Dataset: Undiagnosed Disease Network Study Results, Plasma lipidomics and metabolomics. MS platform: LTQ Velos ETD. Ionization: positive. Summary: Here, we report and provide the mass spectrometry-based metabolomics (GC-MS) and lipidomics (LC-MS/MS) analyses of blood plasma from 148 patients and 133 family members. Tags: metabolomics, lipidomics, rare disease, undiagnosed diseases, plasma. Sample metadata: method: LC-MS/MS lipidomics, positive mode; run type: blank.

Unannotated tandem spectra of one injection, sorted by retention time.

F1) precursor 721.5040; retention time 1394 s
peak	Peak m/z	Relative intensity
1	109.1005	66
2	111.1259	51
3	123.0414	100
4	129.9475	45
5	179.1857	51
6	296.8161	49
7	357.1483	66
8	371.1628	73
9	503.7614	47
10	549.3157	60
11	598.1682	45
12	605.3730	63
13	609.6763	58
14	633.5096	50
15	645.2853	51
16	661.4522	68
17	667.4750	63
18	668.6458	48

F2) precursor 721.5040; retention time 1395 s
peak	Peak m/z	Relative intensity
1	371.1186	18
2	373.1003	18
3	547.4144	11
4	575.3609	14
5	591.4285	18
6	633.5436	13
7	636.1487	51
8	637.1509	14
9	647.4078	14
10	660.6506	12
11	661.4365	88
12	674.5204	12
13	685.6133	27
14	686.6807	28
15	689.2499	13
16	702.6765	62
17	703.6285	100
18	704.5165	77

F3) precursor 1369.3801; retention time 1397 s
peak	Peak m/z	Relative intensity
1	341.0129	7
2	342.9959	7
3	355.0806	27
4	356.3641	11
5	357.0890	4
6	429.0910	27
7	430.0966	17
8	431.0302	10
9	451.5075	8
10	503.0969	18
11	504.0950	8
12	505.0900	11
13	520.9664	4
14	1095.8815	5
15	1097.1471	4
16	1179.7992	5
17	1333.8833	13
18	1335.0511	100

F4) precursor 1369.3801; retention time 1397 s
peak	Peak m/z	Relative intensity
1	280.9623	14
2	325.0608	20
3	341.1387	6
4	355.0429	38
5	356.0468	7
6	359.0866	6
7	371.9686	15
8	428.9811	38
9	430.0787	37
10	445.1523	11
11	446.2076	6
12	503.1309	12
13	504.0019	8
14	520.1520	12
15	1332.8206	9
16	1333.5997	29
17	1334.2419	100
18	1350.5527	6

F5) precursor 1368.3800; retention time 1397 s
peak	Peak m/z	Relative intensity
1	281.0368	7
2	324.9679	13
3	326.9031	2
4	341.0532	18
5	355.0794	48
6	358.9481	2
7	371.1178	5
8	415.1145	2
9	429.1028	60
10	445.0379	9
11	502.4806	2
12	503.1563	20
13	576.9857	2
14	963.0232	3
15	1316.3760	2
16	1332.2168	32
17	1333.2495	100
18	1334.2914	2

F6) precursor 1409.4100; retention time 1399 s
peak	Peak m/z	Relative intensity
1	667.0814	18
2	889.0120	64
3	952.7609	34
4	987.0021	20
5	1009.8514	41
6	1081.1152	51
7	1110.0671	20
8	1112.0195	27
9	1163.1161	86
10	1187.7805	15
11	1247.0985	27
12	1313.1600	100
13	1345.0483	34
14	1346.6963	13
15	1366.8788	46
16	1391.9291	85

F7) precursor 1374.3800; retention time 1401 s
peak	Peak m/z	Relative intensity
1	167.1435	94
2	188.1906	80
3	268.1338	97
4	374.3368	98
5	433.8508	74
6	513.0876	81
7	532.5530	87
8	533.5451	81
9	573.3679	100
10	1092.4188	87
11	1127.0865	92
12	1168.3033	87
13	1280.1019	98

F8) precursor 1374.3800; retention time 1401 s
peak	Peak m/z	Relative intensity
1	355.1923	30
2	375.1196	23
3	505.0869	37
4	1338.4503	100
5	1339.2466	92

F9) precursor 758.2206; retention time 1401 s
peak	Peak m/z	Relative intensity
1	147.0656	20
2	149.0448	67
3	167.0554	8
4	207.0321	11
5	221.0843	52
6	225.0429	30
7	239.0949	16
8	266.9994	11
9	281.0511	100
10	285.0099	14
11	299.0616	66
12	326.9653	15
13	341.0176	76
14	344.9764	18
15	355.0698	43
16	359.0286	51
17	415.0368	52
18	429.0884	12

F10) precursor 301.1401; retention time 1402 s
peak	Peak m/z	Relative intensity
1	167.0818	7
2	171.0220	19
3	177.0811	12
4	177.8058	12
5	183.2256	8
6	193.9355	11
7	201.1513	9
8	206.1585	22
9	212.9689	31
10	215.0847	37
11	216.9670	8
12	239.0919	18
13	240.2871	100
14	241.1327	9
15	245.0684	27
16	255.2291	36
17	283.1136	77
18	284.1225	7

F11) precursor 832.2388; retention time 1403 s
peak	Peak m/z	Relative intensity
1	147.0656	9
2	149.0448	30
3	207.0322	6
4	221.0843	48
5	225.0428	17
6	239.0950	14
7	266.9988	11
8	281.0511	49
9	285.0096	20
10	299.0615	31
11	326.9654	6
12	341.0175	27
13	344.9764	8
14	355.0698	100
15	359.0285	17
16	400.9842	13
17	415.0368	25
18	429.0882	7

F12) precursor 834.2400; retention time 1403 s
peak	Peak m/z	Relative intensity
1	147.0655	17
2	149.0447	53
3	221.0842	66
4	225.0426	27
5	239.0950	20
6	281.0511	57
7	282.0517	22
8	283.0483	25
9	285.0093	26
10	299.0614	41
11	341.0171	27
12	343.0158	19
13	355.0697	100
14	356.0703	51
15	357.0674	73
16	359.0281	19
17	415.0368	22
18	417.0347	22

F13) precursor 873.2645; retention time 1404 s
peak	Peak m/z	Relative intensity
1	376.2732	8
2	422.3658	9
3	513.4614	7
4	601.3517	13
5	717.3467	6
6	725.4149	10
7	743.5295	9
8	756.3356	7
9	797.7642	12
10	798.9119	9
11	799.8152	9
12	812.6620	17
13	825.3860	9
14	826.5879	23
15	838.5372	25
16	854.5895	100
17	855.6664	20
18	856.7983	6

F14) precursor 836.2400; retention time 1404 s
peak	Peak m/z	Relative intensity
1	149.0446	49
2	221.0841	51
3	222.0848	23
4	223.0806	31
5	225.0427	19
6	281.0508	42
7	282.0515	24
8	283.0481	38
9	299.0614	27
10	300.0616	18
11	301.0586	27
12	343.0151	26
13	355.0695	55
14	356.0699	47
15	357.0670	100
16	358.0674	36
17	359.0633	25
18	417.0349	21

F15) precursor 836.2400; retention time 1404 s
peak	Peak m/z	Relative intensity
1	267.0419	7
2	269.0103	10
3	281.0857	18
4	282.1600	11
5	283.1080	20
6	343.0576	6
7	355.1047	56
8	356.1036	52
9	357.0816	100
10	358.0807	39
11	359.0926	34
12	431.0887	13
13	432.0717	8
14	433.1532	6
15	505.1002	17
16	506.1356	9
17	507.0902	13
18	819.1663	7

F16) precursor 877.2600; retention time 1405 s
peak	Peak m/z	Relative intensity
1	327.3464	100
2	355.0609	79
3	430.0983	43
4	541.1063	39
5	543.1780	26
6	581.2950	23
7	615.2178	39
8	649.6364	74
9	771.6130	41
10	772.6818	42
11	792.7286	79
12	817.5172	38
13	831.6182	29
14	842.5341	36
15	848.6080	41
16	850.2943	29
17	859.1953	51
18	859.9332	41

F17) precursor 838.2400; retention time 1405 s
peak	Peak m/z	Relative intensity
1	281.0131	10
2	282.0048	13
3	283.0017	24
4	284.0105	11
5	284.9905	14
6	354.9957	27
7	356.0093	36
8	357.0165	100
9	358.0051	71
10	359.0007	69
11	360.0060	22
12	360.9753	12
13	431.0350	11
14	432.0150	10
15	433.0200	13
16	506.0162	11
17	507.0256	17
18	821.1216	11

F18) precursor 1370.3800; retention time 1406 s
peak	Peak m/z	Relative intensity
1	354.9746	14
2	356.1395	11
3	361.0598	10
4	372.0706	14
5	387.3025	7
6	429.1673	26
7	430.0441	8
8	431.1451	19
9	446.0657	11
10	504.1036	16
11	520.2017	9
12	578.0498	9
13	651.1760	10
14	653.1312	7
15	1318.0214	7
16	1324.3101	17
17	1334.3423	42
18	1335.3511	100

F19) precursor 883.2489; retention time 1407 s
peak	Peak m/z	Relative intensity
1	411.2486	18
2	590.3785	26
3	597.6516	24
4	682.1349	17
5	709.4073	21
6	769.7546	26
7	793.6049	28
8	797.4458	19
9	808.7409	26
10	821.7127	42
11	823.6705	77
12	825.8114	26
13	838.6396	22
14	846.4207	17
15	847.6242	23
16	864.7101	98
17	865.7307	100
18	866.9514	29

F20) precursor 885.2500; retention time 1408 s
peak	Peak m/z	Relative intensity
1	227.1541	15
2	357.2384	15
3	749.3801	14
4	779.5363	31
5	783.2085	13
6	797.7325	32
7	800.4576	36
8	821.7356	13
9	822.6251	14
10	823.7327	35
11	824.8292	79
12	825.8434	46
13	826.7881	17
14	827.8568	26
15	839.5031	31
16	866.6963	100
17	867.7319	80
18	870.5162	16

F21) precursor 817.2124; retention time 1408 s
peak	Peak m/z	Relative intensity
1	297.3724	6
2	459.2004	6
3	629.6865	5
4	729.2058	9
5	732.2601	7
6	739.5063	6
7	743.7576	8
8	754.5718	7
9	755.9026	5
10	756.9081	30
11	757.6076	31
12	758.6131	12
13	770.9625	13
14	781.6837	7
15	798.6221	100
16	799.5585	93
17	800.5976	33
18	801.4927	6

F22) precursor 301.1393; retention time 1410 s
peak	Peak m/z	Relative intensity
1	123.0813	14
2	126.8442	16
3	137.1658	22
4	138.9495	18
5	173.1220	34
6	175.1035	16
7	185.0948	12
8	195.0866	27
9	197.1455	44
10	227.2875	25
11	233.1639	15
12	241.2428	49
13	243.0854	59
14	245.2016	83
15	255.0885	15
16	259.9275	18
17	283.1404	38
18	284.0818	100

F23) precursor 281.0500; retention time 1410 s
peak	Peak m/z	Relative intensity
1	122.9971	7
2	137.0442	8
3	149.0291	10
4	150.0659	9
5	151.0386	13
6	167.1759	7
7	175.0977	5
8	183.0984	5
9	193.0861	7
10	205.1158	15
11	206.1175	25
12	207.0275	47
13	221.1254	7
14	235.2301	16
15	245.1267	17
16	263.1869	100
17	264.1337	8
18	267.0315	14

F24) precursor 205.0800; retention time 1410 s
peak	Peak m/z	Relative intensity
1	90.0163	34
2	97.9002	33
3	104.0703	100
4	104.9040	41
5	105.0731	47
6	155.0126	32
7	184.8770	38

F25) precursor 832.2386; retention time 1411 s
peak	Peak m/z	Relative intensity
1	147.0655	11
2	149.0446	29
3	207.0317	6
4	221.0841	47
5	225.0427	17
6	239.0947	14
7	266.9985	11
8	281.0508	48
9	285.0094	19
10	299.0612	29
11	326.9652	6
12	341.0172	25
13	344.9759	7
14	355.0693	100
15	359.0282	17
16	400.9834	13
17	415.0363	25
18	429.0884	6

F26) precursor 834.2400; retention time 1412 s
peak	Peak m/z	Relative intensity
1	147.0655	15
2	149.0446	49
3	221.0841	68
4	225.0426	23
5	239.0950	19
6	281.0508	57
7	282.0512	19
8	283.0484	17
9	285.0093	22
10	299.0616	39
11	301.0584	16
12	341.0172	23
13	355.0693	100
14	356.0697	44
15	357.0669	67
16	359.0289	15
17	415.0360	17
18	417.0353	17

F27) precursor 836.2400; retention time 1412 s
peak	Peak m/z	Relative intensity
1	147.0654	23
2	149.0446	53
3	221.0841	55
4	222.0844	24
5	223.0805	28
6	225.0429	21
7	281.0512	53
8	282.0514	23
9	283.0484	45
10	299.0612	27
11	301.0585	28
12	343.0146	25
13	355.0691	51
14	356.0702	48
15	357.0674	100
16	358.0676	41
17	359.0638	31
18	417.0348	23

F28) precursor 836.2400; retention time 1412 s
peak	Peak m/z	Relative intensity
1	266.9362	10
2	268.9826	10
3	280.9614	12
4	281.9467	8
5	283.0089	21
6	284.9643	6
7	342.9879	6
8	355.0799	53
9	356.0853	48
10	356.9783	100
11	357.9969	35
12	358.9753	37
13	431.0677	10
14	433.0359	6
15	505.0338	15
16	506.0392	8
17	507.0975	12
18	819.1396	5

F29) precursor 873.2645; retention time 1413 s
peak	Peak m/z	Relative intensity
1	309.3373	50
2	486.3950	40
3	508.5928	36
4	530.3152	31
5	584.2735	25
6	602.4611	34
7	651.7795	55
8	659.8502	60
9	794.8296	100
10	798.3802	62
11	812.7217	37
12	813.7025	61
13	826.5855	74
14	827.7316	44
15	837.0085	67
16	854.9754	77
17	855.9332	78
18	856.7934	76

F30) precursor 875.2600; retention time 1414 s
peak	Peak m/z	Relative intensity
1	370.9689	16
2	383.1230	29
3	419.2993	25
4	451.6900	15
5	503.0593	40
6	576.5153	29
7	587.3740	27
8	595.4051	22
9	669.5523	35
10	715.7065	17
11	769.4967	14
12	786.6724	15
13	789.9758	41
14	814.5956	100
15	816.0803	61
16	837.6730	29
17	857.7560	77
18	858.4667	34
